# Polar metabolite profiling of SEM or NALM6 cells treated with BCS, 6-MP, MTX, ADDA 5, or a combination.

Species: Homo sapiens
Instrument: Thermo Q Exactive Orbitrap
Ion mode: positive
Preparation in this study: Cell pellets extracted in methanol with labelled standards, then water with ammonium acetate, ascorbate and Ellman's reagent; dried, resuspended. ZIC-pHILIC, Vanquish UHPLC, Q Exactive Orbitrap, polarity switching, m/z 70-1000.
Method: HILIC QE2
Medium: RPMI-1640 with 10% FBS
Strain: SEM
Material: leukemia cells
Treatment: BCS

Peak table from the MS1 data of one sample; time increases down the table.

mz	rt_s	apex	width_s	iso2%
79.647	1128	1.4e5	22	-
435.855	1129	9.1e5	20	-
866.758	1129	7.9e5	22	-
667.792	1129	7.4e5	22	-
157.083	1129	5.6e5	25	-
393.863	1129	5.0e5	13	-
804.726	1129	5.0e5	16	-
758.818	1129	4.8e5	25	-
855.763	1129	4.1e5	20	-
358.918	1129	3.4e5	26	-
862.809	1129	3.1e5	20	-
70.754	1129	2.9e5	23	-
248.931	1129	2.8e5	28	-
316.188	1129	2.8e5	34	-
686.329	1129	2.2e5	17	-
750.301	1129	2.2e5	14	-
128.982	1129	1.8e5	32	-
357.907	1129	1.7e5	16	-
780.801	1131	9.6e5	22	-
727.819	1131	9.1e5	19	-
948.764	1131	8.3e5	13	-
778.828	1131	7.0e5	23	-
895.784	1131	6.7e5	20	-
128.963	1131	6.0e5	14	-
571.850	1131	5.6e5	26	-
674.836	1131	5.4e5	20	-
129.138	1131	5.3e5	19	-
128.991	1131	5.2e5	31	-
128.936	1131	4.7e5	22	-
128.942	1131	4.5e5	9	-
504.804	1131	3.8e5	22	-
633.849	1131	3.5e5	19	-
532.833	1131	2.9e5	19	-
193.131	1131	2.3e5	30	-
400.837	1131	2.2e5	13	-
613.338	1131	1.9e5	9	-
70.315	1131	1.3e5	29	-
82.026	1131	1.1e5	13	-
833.783	1132	9.4e5	19	-
853.792	1132	7.8e5	22	-
